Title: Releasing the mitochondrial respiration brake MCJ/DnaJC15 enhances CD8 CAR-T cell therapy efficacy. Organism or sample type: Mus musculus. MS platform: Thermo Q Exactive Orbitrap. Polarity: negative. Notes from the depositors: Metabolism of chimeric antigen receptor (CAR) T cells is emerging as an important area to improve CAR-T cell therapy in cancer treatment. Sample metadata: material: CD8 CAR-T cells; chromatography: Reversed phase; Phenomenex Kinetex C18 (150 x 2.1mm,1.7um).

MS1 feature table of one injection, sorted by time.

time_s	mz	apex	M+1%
110	362.970	4.5e5	-
110	318.980	3.7e5	-
110	293.139	3.0e5	-
110	247.119	2.2e5	-
110	209.082	1.7e5	-
110	261.171	1.2e5	-
110	300.044	1.0e5	-
110	369.192	9.3e4	-
110	288.153	9.1e4	-
110	119.035	7.2e4	-
110	235.101	6.6e4	-
110	249.153	6.0e5	16
110	291.124	2.4e5	-
110	451.183	1.7e5	-
110	99.009	1.4e5	-
110	413.203	1.4e5	-
110	266.971	9.9e4	-
110	313.148	6.7e4	-
110	485.239	6.2e4	-
110	348.175	5.7e4	-
110	397.223	5.6e4	-
110	168.103	2.7e5	-
110	353.137	2.0e5	-
110	181.087	1.6e5	-
110	283.111	1.4e5	-
110	531.245	1.1e5	-
110	117.019	1.0e5	-
110	363.060	8.3e4	-
110	457.244	8.3e4	-
110	321.192	7.7e4	-
110	353.032	7.5e4	-
111	271.119	5.6e5	-
111	329.161	5.2e5	19
111	302.073	3.3e5	-
111	377.182	3.1e5	-
111	319.176	2.6e5	-
111	276.054	1.7e5	-
111	359.135	1.6e5	-
111	365.137	1.3e5	-
111	258.143	1.3e5	-
111	265.144	9.6e4	-
111	501.234	9.5e4	-
111	392.156	8.6e4	-
111	307.095	8.3e4	-
111	251.165	6.4e4	-
111	141.056	6.4e4	-
111	412.967	5.6e5	-
111	149.061	5.5e5	-
111	300.098	3.8e5	-
111	301.096	2.8e5	-
111	447.134	2.8e5	-
111	283.068	2.2e5	-
111	267.073	2.2e5	-
111	321.170	1.8e5	-
111	269.122	1.7e5	-
111	339.163	1.5e5	-
111	290.133	1.3e5	-
111	394.976	1.1e5	-
111	427.219	7.4e4	-
111	358.195	7.2e4	-
111	390.185	6.7e4	-
111	166.015	6.6e4	-
111	269.212	5.8e4	-
111	301.166	5.3e5	-
111	331.176	4.0e5	20
111	175.080	3.3e5	-
111	368.977	3.1e5	-
111	287.114	3.0e5	-
111	459.224	2.0e5	-
111	327.164	1.8e5	-
111	380.156	1.6e5	-
111	183.066	1.4e5	-
111	411.188	1.3e5	-
111	203.092	1.3e5	-
111	259.191	1.1e5	-
111	219.087	1.1e5	-
111	388.206	9.9e4	-
111	450.198	9.2e4	-
111	383.208	9.2e4	-
111	307.065	8.0e4	-
111	150.056	6.7e4	-
111	281.088	6.2e4	-
111	228.161	6.1e5	-
111	443.142	2.3e5	-
111	347.244	1.5e5	-
111	159.066	1.2e5	-
111	160.038	8.1e4	-
111	117.056	7.8e4	-
111	155.144	7.6e4	-
111	376.169	7.1e4	-
111	311.186	6.6e4	-
111	278.051	6.4e4	-
112	221.067	3.8e5	-
112	291.145	3.4e5	-
112	343.140	3.0e5	-
112	195.103	3.0e5	-
112	345.050	2.5e5	-
112	101.024	2.2e5	-
112	115.040	2.1e5	-
112	482.295	2.0e5	-
112	303.109	1.9e5	-
112	587.271	9.9e4	-
112	423.179	9.3e4	-
112	559.312	9.2e4	-
112	320.190	9.1e4	-
112	293.080	8.8e4	-
112	169.051	8.7e4	-
112	393.177	8.7e4	-
112	355.134	6.5e4	-
112	125.061	6.1e4	-
112	345.119	6.1e4	-
112	225.113	6.2e5	15
112	391.197	4.6e5	-
112	363.166	4.5e5	20
112	387.202	3.8e5	-
112	300.103	3.3e5	25
112	89.024	2.9e5	-
112	341.179	1.5e5	-
112	93.001	1.5e5	-
112	245.176	1.4e5	-
112	319.155	1.3e5	-
112	369.228	9.9e4	-
112	459.260	9.6e4	-
112	242.148	9.5e4	-
112	100.934	8.7e4	-
112	302.133	6.2e4	-
112	289.166	3.6e5	-
112	165.019	2.8e5	-
112	389.218	2.7e5	-
112	347.135	1.4e5	-
112	389.145	1.0e5	-
112	641.091	9.6e4	-
112	82.954	8.4e4	-
112	438.198	7.2e4	-
112	389.237	6.9e4	-
113	121.030	5.7e5	-
113	445.245	2.2e5	-
113	293.124	2.2e5	-
113	161.046	1.8e5	-
113	73.029	1.5e5	-
113	153.056	1.3e5	-
113	295.137	1.2e5	-
113	243.087	1.2e5	-
113	379.161	1.1e5	-
113	177.092	1.1e5	-
113	302.169	9.9e4	-
113	353.179	8.5e4	-
113	385.150	7.5e4	-
113	321.156	6.2e5	-
113	359.066	2.0e5	-
113	137.061	1.8e5	-
113	465.234	1.4e5	-
113	87.045	1.2e5	-
113	462.963	1.0e5	-
113	317.197	3.7e5	-
113	407.192	3.0e5	-
113	335.171	1.7e5	-
113	95.050	1.5e5	-
113	241.181	1.1e5	-
113	351.166	8.4e4	-
113	436.182	8.1e4	-
113	113.061	6.3e5	-
113	135.045	4.3e5	-
113	419.192	2.9e5	-
113	307.140	2.7e5	-
113	449.239	2.6e5	-
113	357.155	2.4e5	-
113	111.045	2.3e5	-
113	433.244	2.3e5	-
113	349.187	2.2e5	-
113	395.192	2.0e5	-
113	283.137	2.0e5	-
113	261.098	1.8e5	-
113	315.218	1.7e5	-
113	601.287	1.4e5	-
113	463.255	1.2e5	-
113	403.161	1.2e5	-
113	225.150	1.1e5	-
113	449.203	1.1e5	-
113	139.040	1.1e5	-
114	375.202	5.3e5	23
114	345.155	4.9e5	24
114	373.187	4.5e5	-
114	473.239	3.9e5	23
114	285.134	3.9e5	-
114	253.108	3.8e5	-
114	389.182	3.7e5	-
114	313.129	3.3e5	-
114	379.197	3.3e5	-
114	299.113	3.0e5	-
114	197.118	2.8e5	-
114	327.145	2.7e5	-
114	295.119	2.3e5	-
114	97.066	2.2e5	-
114	333.192	2.2e5	-
114	433.208	2.2e5	-
114	421.208	2.1e5	-
114	139.076	2.1e5	-
114	517.267	1.9e5	-
114	417.177	1.8e5	-
114	151.076	1.8e5	-
114	435.224	1.7e5	-
114	279.180	1.6e5	-
114	421.244	1.6e5	-
114	393.213	1.5e5	-
114	247.155	1.3e5	-
114	584.357	1.1e5	-
114	447.187	1.1e5	-
114	392.201	1.0e5	-
114	540.331	1.0e5	-
114	309.153	2.7e5	-
114	401.182	2.3e5	-
114	365.182	2.0e5	-
114	225.077	1.2e5	-
114	147.959	1.1e5	-
114	359.171	6.2e5	24
114	505.233	5.2e5	29
114	333.135	4.9e5	-
114	266.148	3.8e5	-
114	636.351	3.1e5	29
114	387.166	2.7e5	-
114	303.181	2.3e5	-
114	267.124	2.3e5	-
114	788.512	2.0e5	-
114	66.287	1.8e5	-
114	453.234	1.4e5	-
114	350.125	1.2e5	-
114	127.076	1.0e5	-
114	423.224	1.0e5	-
114	507.281	9.4e4	-
114	399.166	8.3e4	-
114	278.188	5.4e5	-
114	301.129	5.2e5	19
114	267.160	2.5e5	-
114	223.098	1.9e5	-
114	375.239	1.8e5	-
114	325.166	1.6e5	-
114	235.098	1.5e5	-
114	407.229	1.3e5	-
114	435.187	1.1e5	-
114	391.161	1.0e5	-
114	313.115	1.0e5	-
114	143.108	9.9e4	-
114	233.103	9.5e4	-
114	399.239	9.3e4	-
115	315.145	6.1e5	21
115	285.207	4.0e5	-
115	193.087	2.3e5	-
115	329.124	1.5e5	-
115	559.276	1.5e5	-
115	447.260	1.2e5	-
115	79.957	1.1e5	-
115	195.066	9.3e4	-
115	363.202	5.5e5	17
115	403.234	3.2e5	-
115	165.041	1.9e5	-
115	321.175	1.9e5	-
115	163.076	1.7e5	-
115	405.177	1.6e5	-
115	615.302	1.3e5	-
115	463.219	1.1e5	-
115	293.196	9.7e4	-
115	361.187	4.8e5	-
115	375.166	4.0e5	-
115	283.119	2.9e5	-
115	323.169	2.4e5	-
115	431.192	2.3e5	-
115	429.213	2.2e5	-
115	301.239	1.4e5	-
115	385.223	1.3e5	-
115	710.388	1.3e5	-
115	155.002	8.7e4	-
115	279.164	4.1e5	-
115	239.129	2.7e5	-
116	239.067	6.3e5	-
116	458.349	5.7e5	-
116	361.150	3.9e5	-
116	373.150	2.3e5	-
116	429.249	1.8e5	-
116	377.218	1.5e5	-
116	251.129	1.4e5	-
116	348.175	1.2e5	-
116	339.145	1.2e5	-
116	435.260	1.0e5	-
116	197.082	8.3e4	-
116	292.203	3.8e5	-
116	343.176	3.3e5	-
116	167.071	2.6e5	-
116	345.192	2.6e5	-
116	263.129	2.5e5	-
116	144.046	2.2e5	-
116	668.378	1.6e5	-
116	321.192	1.5e5	-
116	491.250	1.5e5	-
116	369.240	1.2e5	-
116	475.219	1.2e5	-
116	736.441	1.2e5	-
116	179.108	1.0e5	-
116	200.137	1.0e5	-
116	726.420	9.8e4	-
116	403.197	4.9e5	23
116	211.134	3.0e5	-
116	345.228	2.5e5	-
116	369.156	1.2e5	-
116	754.451	1.2e5	-
116	347.208	1.1e5	-
116	601.323	1.0e5	-
116	209.103	9.1e4	-
116	247.191	9.0e4	-
117	283.104	6.1e5	-
117	357.192	3.5e5	-
117	656.379	3.2e5	-
117	297.120	2.7e5	-
117	188.093	2.1e5	-
117	371.208	2.1e5	-
117	366.222	2.0e5	-
117	437.239	1.8e5	-
117	475.255	1.8e5	-
117	477.234	1.7e5	-
117	603.339	1.4e5	-
117	692.378	1.3e5	-
117	678.362	1.2e5	-
117	237.113	9.7e4	-
117	662.368	8.7e4	-
117	222.121	4.6e5	-
117	664.383	4.3e5	-
117	363.181	4.3e5	-
117	573.292	3.2e5	-
117	144.103	2.5e5	-
117	461.239	2.4e5	-
117	151.040	2.4e5	-
117	629.318	2.4e5	-
117	269.103	2.4e5	-
117	459.352	2.2e5	-
117	355.176	1.8e5	-
117	349.150	1.7e5	-
117	314.168	1.7e5	-
117	341.179	1.7e5	-
117	545.297	1.5e5	-
117	608.357	1.4e5	-
117	471.260	1.3e5	-
117	249.150	1.3e5	-
117	418.216	1.2e5	-
117	540.330	1.1e5	-
117	351.217	1.1e5	-
117	171.139	1.0e5	-
117	659.365	9.6e4	-
117	626.331	9.5e4	-
117	347.171	6.2e5	-
117	161.100	3.6e5	-
117	421.227	3.0e5	-
117	667.403	2.6e5	-
117	270.208	1.7e5	-
117	323.190	1.7e5	-
117	682.394	1.7e5	-
117	282.208	1.6e5	-
117	636.388	1.4e5	-
117	457.281	1.2e5	-
117	337.185	1.1e5	-
117	401.255	1.0e5	-
117	441.253	4.3e5	-
117	283.155	4.0e5	-
117	209.155	3.3e5	-
117	405.213	2.7e5	-
117	670.394	2.2e5	-
117	208.109	2.1e5	-
117	301.202	2.0e5	-
117	361.223	1.9e5	-
117	398.328	1.6e5	-
117	722.425	1.6e5	-
117	508.341	1.5e5	-
117	489.234	1.5e5	-
117	331.249	1.3e5	-
117	505.266	1.2e5	-
117	363.239	1.1e5	-
117	698.388	9.9e4	-
118	570.368	3.8e5	-
118	249.113	3.4e5	-
118	281.139	2.9e5	-
118	401.218	2.7e5	-
118	415.197	2.4e5	-
118	680.378	2.1e5	-
118	485.279	2.1e5	-
118	399.203	1.9e5	-
118	417.249	1.7e5	-
118	385.187	1.7e5	-
118	665.387	1.6e5	-
118	459.260	1.5e5	-
118	413.218	1.5e5	-
118	651.371	1.4e5	-
118	473.276	1.4e5	-
118	529.304	1.1e5	-
118	519.281	8.6e4	-
118	642.363	1.5e5	-
118	208.105	1.4e5	-
118	461.203	1.2e5	-
118	399.166	8.8e4	-
118	665.350	9.1e4	-
118	648.352	1.0e5	-
119	168.030	4.5e5	-
